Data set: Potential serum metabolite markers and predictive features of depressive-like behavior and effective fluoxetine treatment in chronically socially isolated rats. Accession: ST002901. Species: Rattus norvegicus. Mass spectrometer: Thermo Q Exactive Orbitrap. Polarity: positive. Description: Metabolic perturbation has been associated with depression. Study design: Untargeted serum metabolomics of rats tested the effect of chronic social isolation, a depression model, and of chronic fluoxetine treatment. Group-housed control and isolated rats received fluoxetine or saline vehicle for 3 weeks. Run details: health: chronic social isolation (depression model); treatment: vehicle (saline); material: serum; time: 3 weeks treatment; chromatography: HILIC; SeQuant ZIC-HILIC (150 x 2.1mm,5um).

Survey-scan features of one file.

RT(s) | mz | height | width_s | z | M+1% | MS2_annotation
396 | 125.0150 | 2.1e6 | 20 | 1 | 8 |
396 | 132.1017 | 1.8e6 | 27 | - | - | C6H14NO2+
396 | 104.1067 | 1.6e6 | 16 | - | - |
399 | 240.0780 | 1.2e8 | 16 | 1 | 13 | C12H15ClNO2+
399 | 195.0567 | 8.6e6 | 20 | 1 | 13 | C11H12ClO+
399 | 177.0462 | 6.0e6 | 16 | 1 | 10 | C11H10Cl+
399 | 205.0410 | 4.8e6 | 16 | 1 | 14 | C12H10ClO+
399 | 223.0515 | 3.1e6 | 16 | 1 | 12 |
399 | 288.2159 | 2.7e6 | 13 | 1 | 17 |
399 | 166.0415 | 2.4e6 | 20 | 1 | 10 | C9H9ClN+
399 | 151.0306 | 2.3e6 | 20 | 1 | 9 | C9H8Cl+
399 | 222.0675 | 1.8e6 | 16 | 1 | 12 | C12H13ClNO+
403 | 300.2887 | 2.4e6 | 13 | - | - |
406 | 61.0398 | 6.6e6 | 20 | - | - |
406 | 156.1380 | 2.5e6 | 13 | 1 | 9 |
409 | 74.0599 | 3.3e6 | 13 | 1 | 4 |
413 | 83.0602 | 1.6e8 | 17 | 1 | 5 |
413 | 61.0398 | 7.5e6 | 50 | - | - |
413 | 750.5408 | 1.9e6 | 14 | 1 | 43 |
413 | 752.5566 | 1.8e6 | 14 | 1 | 46 |
416 | 280.1383 | 4.0e6 | 17 | 1 | 11 | C11H22NO7+
420 | 260.1849 | 2.7e6 | 14 | 1 | 14 |
423 | 242.0934 | 4.4e6 | 14 | 1 | 14 |
423 | 302.1953 | 3.9e6 | 10 | 1 | 16 | C15H28NO5+
426 | 744.5518 | 1.6e6 | 14 | 1 | 45 |
430 | 83.0603 | 1.4e8 | 13 | - | - |
433 | 246.1694 | 4.2e7 | 13 | 1 | 12 |
436 | 142.1224 | 4.9e6 | 13 | 1 | 7 | C8H16NO+
436 | 267.1154 | 2.6e6 | 13 | 1 | 14 |
436 | 104.1068 | 2.5e6 | 23 | - | - |
436 | 60.0446 | 2.1e6 | 90 | - | - |
440 | 116.1068 | 1.8e7 | 13 | 1 | 6 | C6H14NO+
440 | 280.1535 | 2.5e6 | 13 | - | - | C15H22NO4+
440 | 174.1234 | 2.2e6 | 13 | 1 | 9 | C7H16N3O2+
440 | 244.1537 | 1.7e6 | 13 | - | - | CAR 5:1, C12H22NO4 [M]+
443 | 81.0448 | 4.4e6 | 23 | - | - |
450 | 83.0602 | 1.8e8 | 26 | 1 | 5 |
450 | 232.1539 | 1.5e8 | 13 | 1 | 12 | C11H22NO4+
450 | 61.0398 | 6.3e6 | 33 | - | - |
456 | 100.0755 | 6.3e6 | 130 | 1 | 6 |
456 | 132.1017 | 3.6e6 | 46 | - | - |
456 | 319.1643 | 3.6e6 | 13 | 1 | 18 |
456 | 258.1077 | 1.8e6 | 13 | - | - |
456 | 102.0911 | 1.5e6 | 13 | - | - |
459 | 302.1954 | 9.2e6 | 13 | 1 | 16 |
459 | 81.0448 | 5.5e6 | 16 | - | - |
459 | 61.0398 | 5.2e6 | 20 | - | - |
459 | 104.1068 | 4.0e6 | 26 | - | - |
459 | 86.0962 | 2.2e6 | 16 | 1 | 6 | C5H12N+
463 | 202.1070 | 1.2e7 | 13 | 1 | 9 | C9H16NO4+
469 | 84.0635 | 7.0e6 | 13 | - | - |
469 | 181.1080 | 2.4e6 | 13 | - | - | C8H13N4O+
469 | 226.0815 | 2.3e6 | 13 | 1 | 9 | C9H12N3O4+
472 | 464.3124 | 8.5e6 | 10 | - | - |
472 | 438.2966 | 5.2e6 | 10 | - | - |
472 | 466.3282 | 4.3e6 | 10 | - | - |
479 | 218.1383 | 4.6e8 | 17 | 1 | 11 | C10H20NO4+
479 | 482.3229 | 1.7e7 | 10 | 1 | 25 |
479 | 502.2913 | 8.4e6 | 13 | 1 | 24 |
479 | 219.1358 | 1.8e6 | 13 | - | - |
479 | 144.1016 | 1.6e6 | 17 | 1 | 9 |
483 | 83.0602 | 1.7e8 | 83 | 1 | 5 |
483 | 454.2918 | 1.8e7 | 10 | 1 | 21 | LPE 16:0, C21H44NO7P [M+H]+
483 | 207.1125 | 1.8e7 | 10 | - | - | C11H15N2O2+
483 | 478.2917 | 1.6e7 | 13 | 1 | 23 |
483 | 480.3075 | 6.6e6 | 10 | 1 | 25 |
483 | 601.3331 | 2.9e6 | 13 | 1 | 28 |
483 | 583.3226 | 2.1e6 | 13 | 1 | 30 |
483 | 468.3073 | 2.0e6 | 13 | 1 | 21 | LPE 17:0, C22H46NO7P [M+H]+
489 | 173.1281 | 6.7e7 | 10 | 1 | 9 | C8H17N2O2+
489 | 202.1797 | 1.5e7 | 10 | - | - | 4-Hydroxy-1-(2-hydroxyethyl)-2,2,6,6-tetramethylpiperidine, C11H23NO2 [M+H]+
489 | 72.0807 | 1.1e7 | 10 | - | - |
489 | 167.0924 | 7.8e6 | 10 | - | - | C7H11N4O+
489 | 180.1451 | 5.3e6 | 10 | - | - |
489 | 182.9848 | 1.5e6 | 63 | - | - |
492 | 834.5988 | 3.3e7 | 10 | 1 | 52 | PC 40:6, C48H84NO8P [M+H]+
492 | 836.6123 | 1.6e7 | 10 | 1 | 46 |
492 | 830.5672 | 1.4e7 | 10 | - | - |
492 | 832.5811 | 1.0e7 | 14 | 1 | 49 |
492 | 822.5975 | 2.3e6 | 10 | - | - |
492 | 766.5727 | 1.8e6 | 10 | - | - |
496 | 810.5996 | 1.4e8 | 14 | 1 | 50 | PC 38:4, C46H84NO8P [M+H]+
496 | 808.5831 | 4.0e7 | 14 | 1 | 47 |
496 | 806.5682 | 3.8e7 | 10 | 1 | 50 | PC 38:6, C46H80NO8P [M+H]+
496 | 796.5831 | 9.4e6 | 14 | 1 | 51 | C45H83NO8P+
496 | 824.6135 | 2.9e6 | 10 | 1 | 49 | C47H86NO8P [M+H]+
496 | 780.5523 | 2.3e6 | 14 | 1 | 46 | C44H79NO8P+
496 | 794.6035 | 1.9e6 | 14 | 1 | 48 |
499 | 782.5687 | 8.9e7 | 10 | 1 | 49 |
499 | 784.5810 | 4.1e7 | 14 | 1 | 42 |
499 | 104.1062 | 1.3e7 | 14 | - | - |
499 | 826.5927 | 4.9e6 | 14 | 1 | 53 |
499 | 126.0660 | 4.0e6 | 20 | - | - |
499 | 768.5880 | 3.4e6 | 14 | 1 | 51 |
499 | 768.5517 | 2.2e6 | 10 | 1 | 46 |
499 | 824.5765 | 1.8e6 | 17 | 1 | 43 |
499 | 822.5619 | 1.7e6 | 10 | 1 | 51 |
499 | 796.6183 | 1.5e6 | 10 | 1 | 48 |
503 | 758.5682 | 1.6e8 | 10 | 1 | 47 | PC 34:2, C42H80NO8P [M+H]+
503 | 786.5990 | 9.0e7 | 13 | 1 | 50 | PC 36:2, C44H84NO8P [M+H]+
503 | 772.5827 | 7.6e6 | 13 | 1 | 50 | C43H82NO8P [M+H]+
503 | 744.5518 | 4.3e6 | 13 | 1 | 46 |
503 | 756.5519 | 3.9e6 | 13 | 1 | 48 |
503 | 799.5652 | 2.3e6 | 17 | 1 | 71 |
503 | 246.1229 | 1.8e6 | 10 | - | - |
503 | 800.6136 | 1.7e6 | 13 | - | - |
506 | 120.0805 | 2.3e8 | 13 | 1 | 8 |
506 | 176.1130 | 4.6e7 | 13 | - | - |
506 | 167.0892 | 2.5e7 | 13 | 1 | 3 |
506 | 118.0648 | 1.5e7 | 13 | - | - |
506 | 76.0756 | 1.2e7 | 17 | 1 | 3 |
506 | 144.0804 | 1.2e7 | 13 | - | - | C10H10N+
506 | 732.5517 | 7.8e6 | 13 | 1 | 47 |
506 | 151.1437 | 4.9e6 | 13 | - | - |
506 | 166.0847 | 3.6e6 | 27 | - | - | Phenylalanine, C9H11NO2 [M+H]+
506 | 730.5360 | 2.8e6 | 13 | - | - |
506 | 746.5660 | 2.6e6 | 13 | - | - |
506 | 149.0593 | 1.8e6 | 20 | - | - |
506 | 748.5815 | 1.6e6 | 17 | 1 | 41 |
509 | 104.1067 | 4.7e8 | 10 | 1 | 6 |
509 | 734.5671 | 1.5e7 | 13 | 1 | 47 |
509 | 774.5614 | 9.1e6 | 13 | 1 | 45 |
509 | 802.5926 | 3.5e6 | 13 | 1 | 46 |
509 | 746.6030 | 2.8e6 | 13 | 1 | 45 |
509 | 60.0809 | 2.0e6 | 13 | - | - |
509 | 720.5509 | 1.9e6 | 13 | 1 | 39 |
509 | 105.1038 | 1.8e6 | 10 | - | - |
513 | 204.1225 | 1.7e8 | 13 | 1 | 10 | Acetylcarnitine, C9H17NO4 [M+H]+
513 | 86.0959 | 1.0e7 | 13 | - | - | C5H12N+
513 | 814.5563 | 3.5e6 | 13 | 1 | 52 | C44H81NO10P+
513 | 858.5816 | 2.8e6 | 16 | 1 | 51 |
513 | 191.0843 | 2.0e6 | 13 | - | - |
513 | 720.5868 | 1.7e6 | 13 | 1 | 45 |
513 | 842.5869 | 1.6e6 | 16 | 1 | 53 |
516 | 159.1124 | 2.0e7 | 10 | 1 | 7 | C7H15N2O2+
516 | 209.0914 | 5.9e6 | 10 | - | - | Kynurenine, C10H12N2O3 [M+H]+
516 | 132.1058 | 5.0e6 | 10 | - | - |
516 | 132.1067 | 4.8e6 | 10 | - | - |
516 | 830.5511 | 4.0e6 | 13 | 1 | 52 |
516 | 856.5660 | 1.7e6 | 16 | 1 | 49 |
519 | 114.0659 | 3.5e8 | 10 | 1 | 4 |
519 | 86.0962 | 1.0e8 | 10 | - | - | C5H12N+
519 | 139.1186 | 5.3e7 | 10 | 1 | 1 |
519 | 133.1048 | 5.0e7 | 10 | 1 | 2 |
519 | 132.0964 | 5.6e6 | 10 | - | - |
519 | 132.0975 | 4.7e6 | 10 | - | - |
519 | 134.1057 | 3.1e6 | 10 | - | - |
519 | 138.1153 | 2.3e6 | 10 | - | - |
519 | 132.1083 | 1.9e6 | 10 | - | - |
519 | 173.1280 | 1.8e6 | 10 | - | - |
519 | 132.0951 | 1.7e6 | 10 | - | - |
522 | 341.1557 | 5.0e7 | 13 | - | - |
526 | 112.0503 | 2.6e8 | 10 | 1 | 5 |
526 | 455.1875 | 8.5e7 | 10 | - | - | C18H27N6O8+
526 | 228.0972 | 5.2e7 | 10 | - | - | Deoxycytidine, C9H13N3O4 [M+H]+
526 | 805.6186 | 3.2e6 | 13 | - | - |
526 | 807.6334 | 2.0e6 | 13 | 1 | 48 |
529 | 813.6813 | 2.7e7 | 13 | 1 | 47 |
529 | 146.1171 | 1.8e7 | 10 | 1 | 10 | C7H16NO2+
529 | 811.6656 | 1.4e7 | 10 | 1 | 55 |
529 | 92.1100 | 8.5e6 | 10 | - | - |
529 | 809.6501 | 2.4e6 | 13 | 1 | 47 |
532 | 787.6656 | 4.3e6 | 17 | 1 | 45 |
532 | 785.6501 | 4.3e6 | 13 | 1 | 48 |
532 | 799.6660 | 2.8e6 | 13 | 1 | 48 | C46H91N2O6P [M+H]+
532 | 801.6808 | 2.6e6 | 17 | 1 | 54 |
536 | 703.5729 | 8.9e7 | 10 | 1 | 42 |
536 | 126.0658 | 2.2e7 | 10 | - | - |
536 | 258.1075 | 1.5e7 | 10 | - | - |
536 | 701.5567 | 1.2e7 | 13 | 1 | 38 | SM 34:2;O2, C39H77N2O6P [M+H]+
536 | 203.1385 | 3.6e6 | 13 | - | - |
536 | 731.6034 | 3.4e6 | 13 | 1 | 43 |
536 | 729.5877 | 1.8e6 | 13 | - | - |
536 | 123.0549 | 1.7e6 | 10 | - | - |
536 | 717.5873 | 1.5e6 | 13 | - | - |
539 | 188.0701 | 3.7e8 | 13 | 1 | 12 |
539 | 205.0966 | 3.3e8 | 13 | 1 | 12 |
539 | 83.0602 | 1.4e8 | 26 | 1 | 5 |
539 | 118.0648 | 2.4e7 | 13 | - | - | C8H8N+
539 | 170.0595 | 8.1e6 | 13 | - | - |
539 | 81.0446 | 7.6e6 | 33 | - | - |
539 | 689.5566 | 4.6e6 | 10 | - | - |
539 | 100.0754 | 3.1e6 | 30 | - | - |
539 | 95.0602 | 3.0e6 | 209 | - | - | C5H7N2+
539 | 675.5411 | 3.0e6 | 13 | - | - |
542 | 570.3542 | 1.6e7 | 13 | 1 | 34 |
542 | 184.0728 | 6.1e6 | 16 | - | - | C5H15NO4P+
542 | 608.4633 | 2.8e6 | 10 | - | - |
546 | 544.3391 | 2.1e8 | 13 | 1 | 32 | LPC 20:4, C28H50NO7P [M+H]+
546 | 568.3383 | 3.4e7 | 13 | 1 | 32 | LPC 22:6, C30H50NO7P [M+H]+
546 | 60.4811 | 1.1e7 | 10 | - | - |
546 | 538.3855 | 7.4e6 | 13 | 1 | 31 | LPC 19:0, C27H56NO7P [M+H]+
546 | 550.3856 | 5.7e6 | 13 | 1 | 33 | LPC 20:1, C28H56NO7P [M+H]+
546 | 572.3698 | 4.9e6 | 13 | - | - | C30H55NO7P+
546 | 548.3701 | 4.1e6 | 13 | 1 | 35 |
546 | 552.4016 | 3.3e6 | 10 | - | - |
546 | 60.4803 | 1.7e6 | 16 | - | - |
549 | 524.3704 | 3.2e8 | 16 | 1 | 28 | LPC 18:0, C26H54NO7P [M+H]+
549 | 522.3549 | 1.0e8 | 13 | 1 | 30 | LPC 18:1, C26H52NO7P [M+H]+
549 | 510.3544 | 2.4e7 | 16 | 1 | 28 |
549 | 150.0577 | 1.5e6 | 23 | - | - | Methionine, C5H11NO2S [M+H]+
552 | 520.3391 | 1.9e8 | 16 | 1 | 29 | LPC 18:2, C26H50NO7P [M+H]+
552 | 508.3391 | 1.8e6 | 16 | 1 | 26 |
552 | 496.3090 | 1.8e6 | 16 | - | - |
555 | 496.3392 | 4.8e8 | 13 | 1 | 27 | LPC 16:0, C24H50NO7P [M+H]+
555 | 150.0580 | 4.9e7 | 10 | 1 | 5 | Methionine, C5H11NO2S [M+H]+
555 | 156.0718 | 1.3e7 | 10 | - | - |
555 | 133.0315 | 8.0e6 | 13 | - | - | C5H9O2S+
555 | 518.3226 | 2.0e6 | 20 | 1 | 31 | C26H49NO7P+
555 | 104.0526 | 1.9e6 | 10 | - | - | C4H10NS+
559 | 482.3233 | 3.8e7 | 13 | 1 | 24 |
559 | 494.3233 | 3.1e7 | 16 | 1 | 27 |
559 | 81.0446 | 7.8e6 | 26 | - | - |
559 | 118.0859 | 6.6e6 | 10 | - | - |
562 | 468.3075 | 3.1e7 | 10 | 1 | 23 | LPC 14:0, C22H46NO7P [M+H]+
562 | 508.3749 | 1.6e7 | 13 | 1 | 28 |
562 | 560.3329 | 8.3e6 | 13 | 1 | 32 |
562 | 146.1171 | 4.3e6 | 13 | 1 | 7 | C7H16NO2+
562 | 104.1067 | 3.9e6 | 16 | - | - |
562 | 95.0601 | 3.3e6 | 29 | - | - | C5H7N2+
562 | 510.3917 | 2.7e6 | 13 | - | - |
562 | 506.3591 | 1.7e6 | 10 | 1 | 31 |
565 | 482.3594 | 2.2e7 | 13 | 1 | 26 |
565 | 186.1120 | 1.1e7 | 10 | - | - | C9H16NO3+
565 | 248.1485 | 4.6e6 | 16 | 1 | 12 | CAR 4:0;O, C11H21NO5 [M+H]+
565 | 536.3333 | 3.6e6 | 16 | 1 | 27 |
565 | 271.1392 | 3.2e6 | 10 | - | - | C11H19N4O4+
565 | 131.0812 | 2.5e6 | 13 | - | - |
568 | 112.0503 | 6.0e7 | 13 | 1 | 5 |
568 | 160.0754 | 5.5e7 | 13 | - | - |
568 | 244.0922 | 3.1e7 | 13 | 1 | 10 |
568 | 141.0655 | 1.5e6 | 10 | - | - |
572 | 198.0968 | 2.4e7 | 13 | 1 | 7 |
578 | 118.0859 | 5.2e8 | 10 | 1 | 0 |
578 | 119.0892 | 2.8e7 | 10 | 1 | 2 |
578 | 261.1436 | 1.9e7 | 13 | 1 | 11 | C11H21N2O5+
578 | 130.0859 | 1.7e7 | 13 | 1 | 6 | C6H12NO2+
578 | 148.0963 | 7.3e6 | 10 | - | - | Hydroxyisoleucine, C6H13NO3 [M+H]+
578 | 167.0480 | 6.0e6 | 13 | - | - | C4H11N2O3S+
578 | 77.0910 | 5.2e6 | 10 | - | - |
578 | 294.1536 | 4.5e6 | 16 | 1 | 15 | C12H24NO7+
578 | 144.1015 | 3.0e6 | 13 | - | - |
578 | 276.1432 | 2.6e6 | 16 | 1 | 10 | C12H22NO6+
578 | 576.3276 | 2.4e6 | 13 | 1 | 34 |
578 | 96.0805 | 2.3e6 | 10 | - | - | C6H10N+
578 | 592.3224 | 1.9e6 | 13 | 1 | 37 |
578 | 298.1484 | 1.8e6 | 13 | - | - |
581 | 72.0806 | 8.3e7 | 13 | 1 | 6 |
581 | 132.1015 | 6.6e6 | 16 | - | - |
581 | 141.1130 | 3.5e6 | 13 | - | - |
581 | 118.0813 | 3.1e6 | 13 | - | - |
585 | 315.2268 | 6.7e6 | 13 | 1 | 13 |
585 | 315.1109 | 1.8e6 | 10 | - | - |
588 | 158.1173 | 6.1e8 | 16 | 1 | 9 |
588 | 95.0602 | 3.3e6 | 13 | - | - | C5H7N2+
588 | 159.1144 | 2.0e6 | 13 | - | - |
594 | 83.0601 | 1.1e8 | 23 | 1 | 5 | C4H7N2+
594 | 157.0968 | 2.4e7 | 13 | 1 | 7 | C7H13N2O2+
594 | 413.1362 | 1.8e6 | 13 | - | - |
598 | 131.0811 | 9.4e6 | 16 | 1 | 6 | C5H11N2O2+
598 | 95.0601 | 3.2e6 | 19 | - | - | C5H7N2+
598 | 166.0833 | 1.6e6 | 13 | - | - |
598 | 182.9845 | 1.6e6 | 39 | - | - |
601 | 144.1015 | 9.6e8 | 13 | 1 | 8 |
601 | 261.1798 | 6.4e7 | 13 | 1 | 12 |
601 | 287.1953 | 4.4e7 | 13 | - | - |
601 | 145.0989 | 8.2e6 | 16 | - | - |
604 | 118.0859 | 1.5e9 | 16 | 1 | 0 |
604 | 182.0806 | 1.6e8 | 13 | 1 | 10 | Tyrosine, C9H11NO3 [M+H]+
604 | 119.0892 | 8.4e7 | 16 | 1 | 2 |
604 | 235.1644 | 7.8e7 | 13 | 1 | 9 |
604 | 136.0753 | 5.2e7 | 13 | 1 | 9 | C8H10NO+
604 | 165.0541 | 2.9e7 | 13 | 1 | 10 | C9H9O3+
604 | 123.0436 | 2.6e7 | 13 | 1 | 7 |
604 | 192.1077 | 2.4e7 | 13 | - | - |
604 | 130.0858 | 1.5e7 | 13 | 1 | 6 |
604 | 147.0435 | 9.6e6 | 13 | - | - | C9H7O2+
604 | 174.0843 | 3.5e6 | 13 | - | - |
604 | 130.0672 | 3.3e6 | 13 | - | - |
604 | 132.1015 | 3.2e6 | 49 | - | - | C6H14NO2+
604 | 121.0642 | 2.3e6 | 10 | - | - |
604 | 191.1044 | 1.7e6 | 13 | - | - |
607 | 138.0546 | 1.1e8 | 13 | 1 | 8 |
607 | 198.0965 | 1.5e7 | 13 | 1 | 5 |
607 | 118.0811 | 7.8e6 | 16 | 1 | 4 |
607 | 110.0199 | 2.0e6 | 13 | - | - |
610 | 140.0678 | 3.3e6 | 16 | - | - |
610 | 257.1462 | 2.6e6 | 13 | - | - |
614 | 116.0704 | 5.9e8 | 10 | 1 | 6 | C5H10NO2+
614 | 177.1341 | 7.6e6 | 13 | - | - |
614 | 71.0684 | 1.9e6 | 10 | - | - |
617 | 83.0602 | 8.1e7 | 26 | - | - | C4H7N2+
617 | 122.0840 | 3.7e7 | 10 | - | - |
617 | 160.0964 | 9.2e6 | 13 | 1 | 7 |
617 | 104.0703 | 4.9e6 | 10 | - | - |
617 | 60.0557 | 4.0e6 | 19 | 1 | 2 |
617 | 231.1331 | 2.7e6 | 10 | - | - |
617 | 75.0754 | 2.2e6 | 13 | - | - |
617 | 117.0674 | 2.2e6 | 10 | - | - |
617 | 116.0649 | 1.5e6 | 10 | - | - |
620 | 104.0704 | 2.4e7 | 13 | 1 | 4 |
620 | 100.0754 | 4.8e6 | 36 | - | - |
623 | 178.0857 | 1.8e6 | 13 | 1 | 10 | C10H12NO2+
627 | 141.1131 | 2.2e6 | 26 | 1 | 6 |
630 | 81.0446 | 8.0e6 | 65 | - | - | C4H5N2+
630 | 95.0602 | 3.5e6 | 82 | - | - | C5H7N2+
630 | 104.1067 | 3.3e6 | 30 | - | - | C5H14NO [M]+
633 | 84.0637 | 2.9e6 | 16 | - | - |
637 | 84.9110 | 3.9e6 | 13 | - | - |
637 | 74.0963 | 1.7e6 | 23 | - | - |
640 | 127.0499 | 4.3e6 | 10 | - | - | C5H7N2O2+
640 | 156.0418 | 2.0e6 | 13 | - | - |
640 | 247.1279 | 1.6e6 | 10 | - | - |
643 | 79.9895 | 2.0e7 | 10 | 1 | 5 |
646 | 162.1121 | 1.1e9 | 13 | 1 | 8 | C7H16NO3+
646 | 200.0678 | 6.1e7 | 13 | 1 | 7 | C7H15KNO3+
646 | 290.8463 | 2.9e7 | 13 | - | - |
646 | 206.8853 | 2.2e7 | 16 | - | - |
646 | 292.8443 | 8.4e6 | 16 | - | - |
646 | 458.7685 | 8.0e6 | 10 | - | - |
646 | 208.8834 | 5.1e6 | 13 | - | - |
646 | 163.1093 | 4.2e6 | 13 | 1 | 6 |
646 | 460.7664 | 3.3e6 | 10 | - | - |
646 | 544.7280 | 2.9e6 | 10 | - | - |
646 | 323.2164 | 2.9e6 | 10 | - | - |
646 | 628.6891 | 2.0e6 | 10 | - | - |
646 | 376.8053 | 1.9e6 | 10 | - | - |
650 | 122.9242 | 5.0e7 | 16 | - | - |
650 | 79.9896 | 4.2e7 | 13 | 1 | 2 |
650 | 124.9224 | 7.2e6 | 16 | - | - |
650 | 542.7299 | 5.4e6 | 10 | - | - |
650 | 374.8073 | 5.3e6 | 13 | - | - |
650 | 626.6909 | 2.9e6 | 10 | - | - |
650 | 84.0637 | 2.7e6 | 20 | - | - |
656 | 144.1016 | 2.0e6 | 10 | 1 | 10 |
660 | 157.0969 | 3.0e7 | 10 | 1 | 7 |
660 | 182.9847 | 3.4e6 | 13 | - | - |
660 | 144.9818 | 2.0e6 | 20 | - | - |
660 | 189.1229 | 2.0e6 | 13 | - | - |
663 | 265.1109 | 4.9e6 | 13 | 1 | 13 | Thiamine, C12H17N4OS [M]+
663 | 143.0812 | 4.5e6 | 10 | - | - |
663 | 144.1016 | 2.6e6 | 13 | 1 | 8 |
663 | 122.0710 | 2.3e6 | 13 | 1 | 7 | C6H8N3+
666 | 83.0602 | 8.0e7 | 13 | 1 | 5 |
666 | 229.1541 | 2.7e7 | 16 | 1 | 12 | C11H21N2O3+
666 | 118.0860 | 8.8e6 | 29 | 1 | 5 |
666 | 81.0446 | 7.9e6 | 23 | - | - |
666 | 240.0956 | 3.6e6 | 32 | 1 | 14 |
666 | 74.0963 | 1.9e6 | 13 | - | - |
669 | 126.0217 | 1.8e8 | 13 | 1 | 2 | C2H8NO3S+
669 | 141.0655 | 1.5e7 | 10 | - | - | C6H9N2O2+
669 | 188.1025 | 1.1e7 | 13 | 1 | 7 | C7H14N3O3+
669 | 167.0481 | 7.3e6 | 13 | - | - | C4H11N2O3S+
669 | 143.0482 | 6.9e6 | 10 | - | - |
669 | 90.0547 | 3.8e6 | 13 | - | - |
669 | 147.0219 | 2.3e6 | 13 | - | - |
669 | 148.0035 | 2.0e6 | 16 | - | - |
669 | 147.0760 | 2.0e6 | 16 | - | - |
669 | 127.0210 | 1.5e6 | 10 | - | - |
673 | 132.0652 | 2.1e7 | 13 | 1 | 6 |
673 | 219.1334 | 1.4e7 | 10 | - | - | C9H19N2O4+
673 | 809.4512 | 1.6e6 | 10 | 2 | 92 |
673 | 215.0690 | 1.6e6 | 10 | - | - |
676 | 175.1072 | 7.0e6 | 13 | 1 | 15 | C7H15N2O3+
676 | 74.0599 | 6.5e6 | 13 | 1 | 5 |
679 | 90.0548 | 2.1e8 | 13 | 1 | 3 |
679 | 120.0653 | 1.1e8 | 13 | 1 | 4 |
679 | 102.0547 | 9.9e6 | 13 | - | - |
679 | 94.0618 | 4.9e6 | 13 | - | - |
679 | 125.0757 | 4.8e6 | 13 | - | - |
679 | 241.1539 | 2.9e6 | 29 | - | - |
682 | 132.0765 | 3.0e8 | 13 | 1 | 4 | Creatine, C4H9N3O2 [M+H]+
682 | 83.0602 | 8.1e7 | 29 | - | - |
682 | 81.0446 | 7.3e6 | 16 | - | - |
682 | 164.0290 | 6.0e6 | 10 | - | - |
682 | 197.0892 | 5.8e6 | 16 | 1 | 7 |
682 | 114.0660 | 2.5e6 | 13 | - | - |
682 | 100.0755 | 1.9e6 | 36 | - | - |
685 | 105.0422 | 7.9e7 | 10 | 1 | 0 |
685 | 219.0711 | 4.7e6 | 13 | - | - |
685 | 134.0185 | 1.8e6 | 13 | - | - |
689 | 90.9765 | 9.2e7 | 10 | 1 | 1 |
689 | 144.1016 | 3.3e6 | 23 | - | - |
692 | 64.0159 | 2.2e8 | 13 | 1 | 3 |
692 | 226.9510 | 1.8e8 | 29 | 1 | 4 |
692 | 362.9254 | 5.9e7 | 26 | 1 | 5 |
692 | 430.9129 | 5.8e7 | 26 | 1 | 7 |
692 | 498.9002 | 3.9e7 | 26 | 1 | 8 |
692 | 294.9381 | 3.9e7 | 26 | 1 | 5 |
692 | 566.8873 | 3.1e7 | 26 | 1 | 9 |
692 | 634.8745 | 2.5e7 | 23 | 1 | 10 |
692 | 702.8616 | 1.8e7 | 23 | 1 | 10 |
692 | 770.8487 | 1.4e7 | 20 | 1 | 13 |
692 | 838.8359 | 9.8e6 | 20 | 1 | 11 |
692 | 106.0454 | 7.2e6 | 26 | 1 | 2 |
692 | 240.9664 | 5.6e6 | 29 | - | - |
692 | 444.9283 | 3.8e6 | 26 | 1 | 8 |
692 | 804.8425 | 3.8e6 | 20 | 1 | 11 |
692 | 736.8551 | 3.4e6 | 16 | 1 | 10 |
692 | 376.9409 | 3.3e6 | 26 | 1 | 9 |
